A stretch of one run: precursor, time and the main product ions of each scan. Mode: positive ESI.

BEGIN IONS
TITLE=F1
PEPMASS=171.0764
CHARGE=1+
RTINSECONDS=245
54.0342 23
55.0546 52
68.0496 54
69.0700 21
72.0445 101
81.0447 54
83.0855 22
84.0444 64
89.0709 35
95.0604 398
96.0682 999
97.0761 218
125.0710 411
171.0765 463
END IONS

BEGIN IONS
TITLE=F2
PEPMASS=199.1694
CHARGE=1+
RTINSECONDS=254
53.0026 115
55.0546 193
57.0702 24
67.0544 23
69.0700 999
71.0492 24
83.0855 36
111.1169 306
END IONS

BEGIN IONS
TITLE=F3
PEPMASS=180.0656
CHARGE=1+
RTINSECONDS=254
51.0233 45
53.0390 347
55.0182 12
77.0385 32
81.0336 36
95.0491 82
105.0335 999
END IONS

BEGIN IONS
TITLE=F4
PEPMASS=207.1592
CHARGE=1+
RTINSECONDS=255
53.0026 62
53.0389 10
55.0546 264
57.0702 634
59.0495 11
73.0648 37
83.0854 74
89.0597 999
101.0963 132
107.0702 75
130.0864 45
133.0860 45
151.0963 19
164.0396 11
END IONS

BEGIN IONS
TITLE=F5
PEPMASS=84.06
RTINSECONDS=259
53.0026 999
53.9978 49
55.0545 22
56.0499 755
57.0339 18
59.0495 32
66.9121 18
END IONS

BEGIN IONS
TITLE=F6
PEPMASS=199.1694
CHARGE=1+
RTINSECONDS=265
53.0026 129
53.9978 11
55.0546 192
57.0702 22
67.0544 22
69.0700 999
71.0492 23
83.0855 33
111.1169 318
END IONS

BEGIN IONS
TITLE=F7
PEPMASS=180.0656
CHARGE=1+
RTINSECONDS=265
51.0234 46
53.0390 344
77.0386 32
81.0334 33
95.0491 85
105.0336 999
152.0622 22
END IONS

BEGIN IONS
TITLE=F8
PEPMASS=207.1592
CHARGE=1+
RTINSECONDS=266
53.0026 84
55.0546 237
57.0702 636
73.0648 24
74.9377 13
83.0855 60
89.0597 999
101.0962 130
107.0703 67
130.0861 20
133.0859 69
151.0965 20
172.9728 11
END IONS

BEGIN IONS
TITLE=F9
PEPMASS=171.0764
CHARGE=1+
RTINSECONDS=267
54.0342 29
55.0546 50
56.0498 21
68.0496 64
69.0700 25
72.0445 106
81.0448 52
84.0444 64
89.0710 50
95.0604 395
96.0682 999
97.0761 198
125.0710 426
171.0765 524
END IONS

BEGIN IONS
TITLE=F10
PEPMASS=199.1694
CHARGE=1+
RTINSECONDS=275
53.0026 104
55.0546 193
57.0702 26
67.0544 15
69.0700 999
71.0492 23
74.0965 14
83.0855 34
111.1169 344
END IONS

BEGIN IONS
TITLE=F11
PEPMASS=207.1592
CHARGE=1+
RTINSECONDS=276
53.0025 58
55.0546 270
57.0702 614
59.0494 14
73.0648 15
83.0856 64
89.0597 999
101.0961 125
107.0703 79
130.0865 40
133.0859 70
142.1229 17
151.0967 17
END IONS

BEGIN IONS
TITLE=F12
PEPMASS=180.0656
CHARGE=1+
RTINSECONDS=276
51.0233 49
53.0390 323
77.0387 11
81.0334 21
95.0491 74
105.0335 999
152.0623 25
END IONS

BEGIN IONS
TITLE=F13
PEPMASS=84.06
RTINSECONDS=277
53.0026 999
53.9978 47
55.0545 20
56.0498 885
59.0493 29
59.0662 18
END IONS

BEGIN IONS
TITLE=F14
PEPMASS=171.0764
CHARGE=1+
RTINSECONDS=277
54.0342 28
55.0546 49
68.0496 63
69.0700 24
72.0445 110
81.0448 64
84.0444 70
89.0710 35
95.0604 415
96.0682 999
97.0761 203
125.0710 413
130.0499 25
171.0765 504
END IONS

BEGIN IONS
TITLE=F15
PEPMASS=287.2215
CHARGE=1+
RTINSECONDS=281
53.0026 87
55.0546 177
57.0702 24
67.0544 21
69.0700 999
83.0855 36
111.1169 515
END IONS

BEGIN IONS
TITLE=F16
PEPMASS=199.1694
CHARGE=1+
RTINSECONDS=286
53.0026 103
53.0389 15
55.0546 201
57.0702 20
69.0700 999
71.0493 19
74.0965 12
83.0855 38
111.1169 333
END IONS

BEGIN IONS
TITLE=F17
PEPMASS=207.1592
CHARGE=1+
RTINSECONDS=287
53.0026 71
55.0546 224
57.0702 566
57.9350 10
59.0495 11
73.0648 13
83.0855 34
89.0597 999
91.0541 11
101.0961 107
107.0703 71
130.0863 40
133.0860 72
151.0966 44
END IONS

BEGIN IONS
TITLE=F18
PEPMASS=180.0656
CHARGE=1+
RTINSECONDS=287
51.0234 62
53.0390 337
55.0181 25
77.0386 26
81.0335 33
95.0492 74
105.0336 999
END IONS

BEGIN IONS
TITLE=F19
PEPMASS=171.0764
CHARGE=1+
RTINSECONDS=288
54.0342 27
55.0546 65
68.0496 63
69.0701 21
72.0445 105
81.0448 65
83.0856 29
84.0445 79
89.0710 39
95.0604 458
96.0682 999
97.0761 204
125.0710 425
171.0765 540
END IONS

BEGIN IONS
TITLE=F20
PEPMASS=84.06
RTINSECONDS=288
53.0026 999
53.9978 95
55.0546 29
56.0499 767
59.0494 29
78.9278 20
END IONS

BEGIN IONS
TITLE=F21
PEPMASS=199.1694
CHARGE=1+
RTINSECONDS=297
53.0026 112
53.0389 12
55.0546 190
57.0703 24
67.0544 16
69.0700 999
71.0492 29
83.0855 34
111.1169 309
END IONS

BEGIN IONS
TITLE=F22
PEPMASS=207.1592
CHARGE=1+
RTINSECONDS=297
53.0026 83
55.0546 240
57.0702 609
59.0495 18
73.0648 21
83.0855 65
87.0442 11
89.0598 999
101.0961 96
107.0703 83
130.0862 51
133.0859 57
145.1226 16
151.0968 13
END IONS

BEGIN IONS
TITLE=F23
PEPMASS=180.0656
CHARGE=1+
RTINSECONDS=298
51.0234 44
53.0390 331
77.0386 32
81.0335 32
95.0492 75
105.0336 999
END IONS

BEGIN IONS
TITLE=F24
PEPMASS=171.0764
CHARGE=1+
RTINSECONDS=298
54.0342 27
55.0546 52
68.0496 63
72.0444 130
81.0447 59
83.0855 26
84.0444 70
89.0709 38
95.0604 416
96.0682 999
97.0760 244
125.0710 426
130.0498 25
171.0764 524
END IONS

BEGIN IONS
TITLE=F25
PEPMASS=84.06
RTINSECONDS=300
51.0645 21
52.0631 20
53.0026 999
53.9978 54
55.0546 38
56.0499 814
59.0495 23
END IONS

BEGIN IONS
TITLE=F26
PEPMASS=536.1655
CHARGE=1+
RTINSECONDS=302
73.0469 106
79.0210 83
81.0003 52
89.0597 31
91.0574 999
96.9952 50
114.0734 102
149.0448 45
167.0555 208
225.0435 33
227.0221 38
266.9997 41
299.0618 107
344.9766 38
END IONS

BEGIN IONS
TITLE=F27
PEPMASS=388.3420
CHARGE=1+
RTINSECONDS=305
53.0025 74
55.0546 973
57.0702 527
58.9593 12
59.0495 214
71.0856 453
83.0491 370
87.9530 12
101.0598 900
111.0442 193
129.0546 628
147.0653 999
177.0398 13
314.2652 15
END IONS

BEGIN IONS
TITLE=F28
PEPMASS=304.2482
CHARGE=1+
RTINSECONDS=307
53.0026 101
55.0546 180
67.0543 12
69.0700 999
71.0492 28
83.0856 49
89.0598 13
91.0543 56
93.0700 12
111.1169 643
END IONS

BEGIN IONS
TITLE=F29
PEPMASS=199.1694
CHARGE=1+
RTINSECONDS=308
53.0026 112
55.0546 196
57.0702 29
67.0545 14
69.0700 999
71.0492 27
83.0855 32
111.1169 288
END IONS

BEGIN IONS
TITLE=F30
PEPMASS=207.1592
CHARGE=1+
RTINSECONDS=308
53.0026 83
55.0546 272
57.0702 644
59.0494 36
73.0648 21
83.0855 70
89.0597 999
101.0962 118
107.0704 69
130.0865 35
133.0861 71
151.0969 15
201.2373 10
END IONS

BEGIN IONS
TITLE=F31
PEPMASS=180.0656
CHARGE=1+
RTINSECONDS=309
51.0233 43
53.0390 323
55.0182 20
77.0386 30
81.0335 38
95.0491 83
105.0335 999
END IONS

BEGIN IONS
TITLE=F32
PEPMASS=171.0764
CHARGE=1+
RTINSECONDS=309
54.0342 27
55.0546 77
68.0496 55
69.0700 25
72.0444 151
81.0447 57
83.0855 37
84.0444 86
89.0709 56
95.0604 387
96.0682 999
97.0761 196
125.0710 410
171.0765 486
END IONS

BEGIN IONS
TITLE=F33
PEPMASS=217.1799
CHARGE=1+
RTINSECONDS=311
53.0026 126
55.0546 279
57.0703 116
59.0494 25
69.0700 999
71.0491 24
71.0856 84
73.0648 82
85.1012 24
89.0598 149
91.0542 31
97.0649 18
111.1169 350
129.1276 21
END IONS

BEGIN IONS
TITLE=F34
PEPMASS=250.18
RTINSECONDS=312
53.0026 553
53.0390 245
55.0545 47
56.0134 79
58.0654 293
65.0388 42
69.9924 351
79.0543 808
81.0699 999
82.0288 135
84.0444 88
87.0189 202
127.0503 48
130.0249 65
END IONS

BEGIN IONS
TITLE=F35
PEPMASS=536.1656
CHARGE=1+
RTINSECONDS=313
62.9899 28
73.0468 112
79.0210 82
81.0003 50
91.0574 999
96.9952 32
109.0681 28
114.0734 100
149.0449 49
167.0555 175
225.0432 38
227.0220 27
266.9989 55
299.0615 110
END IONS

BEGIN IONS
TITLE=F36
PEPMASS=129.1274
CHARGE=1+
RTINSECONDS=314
53.0026 120
55.0546 612
56.0498 54
57.0702 233
59.0494 102
68.9972 96
69.0700 999
71.0856 106
73.0648 285
83.0604 152
83.0854 67
84.0808 79
88.0757 133
111.1169 144
END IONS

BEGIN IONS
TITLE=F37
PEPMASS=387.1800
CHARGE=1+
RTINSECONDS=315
53.0390 117
65.0388 82
67.0544 38
69.0336 66
79.0543 154
83.0491 26
91.0543 289
93.0699 100
95.0491 45
103.0542 82
105.0699 999
113.0597 26
119.0492 380
121.0648 61
END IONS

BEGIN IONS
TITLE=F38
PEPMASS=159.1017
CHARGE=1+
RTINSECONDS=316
57.0338 999
72.0445 28
72.0809 15
85.0284 998
85.0648 843
91.0543 16
103.0391 14
159.1012 21
END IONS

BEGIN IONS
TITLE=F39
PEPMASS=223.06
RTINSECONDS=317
55.0182 28
65.0388 365
91.0542 41
91.0573 71
92.0576 45
93.0336 60
98.0362 23
111.0440 25
121.0284 253
121.0397 49
149.0234 999
167.0340 27
169.0347 26
177.0547 69
END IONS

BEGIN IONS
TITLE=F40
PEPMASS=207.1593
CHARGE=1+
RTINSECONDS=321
53.0026 94
55.0546 293
57.0702 556
73.0649 23
79.0543 39
83.0855 63
89.0597 999
91.0543 93
101.0962 158
105.0699 45
107.0702 68
119.0493 69
130.0863 40
133.0859 71
END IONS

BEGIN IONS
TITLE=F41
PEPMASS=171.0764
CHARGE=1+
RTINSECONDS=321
55.0546 140
68.0497 54
69.0700 103
72.0445 179
81.0448 55
83.0855 45
84.0445 150
89.0710 70
95.0604 381
96.0682 999
97.0761 161
125.0710 382
130.0500 30
171.0765 453
END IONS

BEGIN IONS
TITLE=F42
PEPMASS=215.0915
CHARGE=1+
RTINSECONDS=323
53.0390 143
65.0388 67
67.0544 629
71.0492 240
79.0542 101
81.0335 999
85.0284 189
95.0492 307
109.0285 78
123.0441 307
141.0546 113
151.0392 50
169.0496 67
169.0860 45
END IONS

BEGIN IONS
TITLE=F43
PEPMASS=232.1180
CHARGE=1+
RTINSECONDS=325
53.0390 139
65.0387 87
67.0544 999
71.0492 242
79.0542 150
81.0335 748
85.0284 451
95.0491 486
109.0284 84
123.0440 464
141.0547 198
151.0754 119
169.0495 250
169.0860 183
END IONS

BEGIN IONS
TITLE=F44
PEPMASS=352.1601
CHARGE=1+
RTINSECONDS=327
57.0338 108
85.0284 999
86.0964 12
103.0390 31
131.0704 345
END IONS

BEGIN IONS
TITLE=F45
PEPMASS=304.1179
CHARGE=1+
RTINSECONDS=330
55.0182 226
69.0700 698
85.0285 579
91.0543 999
103.0543 444
111.1169 388
115.0543 565
123.0441 252
128.0621 557
129.0700 231
139.0544 492
141.0699 321
147.0440 261
157.0647 285
END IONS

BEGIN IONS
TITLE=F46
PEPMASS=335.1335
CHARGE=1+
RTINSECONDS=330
57.0338 126
65.0388 35
67.0544 26
68.0578 12
85.0285 999
91.0543 294
95.0491 18
103.0390 34
131.0703 242
END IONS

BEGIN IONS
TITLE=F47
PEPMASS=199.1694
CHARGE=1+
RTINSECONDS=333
53.0026 131
53.0390 13
55.0546 208
57.0702 32
67.0544 21
69.0700 999
71.0492 33
83.0856 43
102.0915 12
111.1169 309
158.0795 21
158.1541 38
END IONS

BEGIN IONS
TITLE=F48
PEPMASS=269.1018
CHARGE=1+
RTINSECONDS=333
53.0390 266
55.0182 160
71.0129 381
79.0543 559
83.0492 271
91.0543 147
97.0649 212
103.0543 232
135.0441 302
136.0520 179
149.0599 702
195.0654 999
223.0603 648
223.0966 136
END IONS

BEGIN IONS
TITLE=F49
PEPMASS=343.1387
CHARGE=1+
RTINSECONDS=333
53.0390 385
55.0182 999
57.0338 299
79.0542 358
81.0335 571
85.0284 499
91.0543 516
99.0441 262
109.0285 381
115.0543 326
127.0390 852
145.0647 286
153.0547 609
251.0914 256
END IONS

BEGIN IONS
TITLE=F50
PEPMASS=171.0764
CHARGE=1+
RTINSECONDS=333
55.0546 130
68.0496 65
69.0700 107
72.0444 236
81.0447 60
83.0855 70
84.0444 157
89.0710 97
95.0604 428
96.0682 999
97.0760 233
125.0710 430
130.0499 63
171.0764 465
END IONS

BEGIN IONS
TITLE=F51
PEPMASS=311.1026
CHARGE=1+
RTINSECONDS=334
53.0389 222
91.0543 202
117.0573 275
136.0394 251
157.0526 299
160.0393 310
176.0711 216
185.0472 221
193.0763 301
194.0842 236
205.0766 195
222.0791 249
283.1076 222
311.1029 999
END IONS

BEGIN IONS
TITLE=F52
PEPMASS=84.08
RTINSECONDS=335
53.0026 999
53.9978 58
55.0545 32
56.0498 746
84.0808 679
END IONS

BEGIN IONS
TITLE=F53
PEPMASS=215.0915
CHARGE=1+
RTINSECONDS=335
53.0390 173
65.0388 115
67.0544 944
71.0492 322
79.0543 186
81.0336 999
85.0285 366
95.0492 424
109.0285 78
113.0598 94
123.0441 437
141.0546 143
151.0755 102
169.0498 88
END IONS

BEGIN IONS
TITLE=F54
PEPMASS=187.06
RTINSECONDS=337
53.0390 135
55.0182 118
65.0388 55
67.0544 360
71.0492 171
79.0543 59
81.0335 999
85.0284 324
95.0492 261
109.0285 65
123.0441 304
128.0343 59
141.0547 235
169.0496 72
END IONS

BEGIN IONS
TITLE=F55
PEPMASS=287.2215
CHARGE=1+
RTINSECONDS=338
53.0026 123
53.0389 45
55.0182 74
55.0546 178
67.0544 51
69.0700 999
71.0128 100
71.0493 39
79.0542 72
85.0284 183
91.0542 41
99.0442 43
103.0543 42
111.1169 514
END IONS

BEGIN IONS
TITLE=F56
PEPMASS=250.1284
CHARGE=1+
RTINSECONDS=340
53.0390 52
57.0339 114
67.0544 522
71.0493 179
79.0543 72
81.0336 227
85.0285 999
95.0492 201
109.0286 44
123.0441 216
141.0547 72
151.0755 51
169.0497 137
187.0603 65
END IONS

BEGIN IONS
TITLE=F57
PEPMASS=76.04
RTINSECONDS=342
58.0654 999
59.0733 573
76.0393 381
END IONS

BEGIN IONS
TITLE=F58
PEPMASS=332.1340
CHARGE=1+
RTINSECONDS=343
53.0390 198
55.0182 613
57.0338 330
79.0543 241
81.0335 273
83.0492 220
85.0284 885
91.0543 273
109.0285 213
111.0441 268
125.0598 514
127.0390 622
153.0547 999
251.0914 385
END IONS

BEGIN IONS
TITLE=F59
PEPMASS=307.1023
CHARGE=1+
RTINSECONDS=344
57.0338 112
81.0335 13
85.0284 999
103.0390 199
END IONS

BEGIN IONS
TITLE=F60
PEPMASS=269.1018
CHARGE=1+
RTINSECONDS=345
53.0390 251
71.0129 422
79.0543 610
83.0492 299
85.0285 191
91.0543 204
97.0649 213
103.0543 305
125.0599 218
135.0441 337
149.0599 773
195.0655 999
223.0603 598
251.0914 240
END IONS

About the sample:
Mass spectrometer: Q Exactive
Method: MS/MS fragmentation, positive mode
Material: metabolite standard mixture 2 (amino acids, organic acids, sugars, lactones, carnitine, choline)
Run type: standard
Title: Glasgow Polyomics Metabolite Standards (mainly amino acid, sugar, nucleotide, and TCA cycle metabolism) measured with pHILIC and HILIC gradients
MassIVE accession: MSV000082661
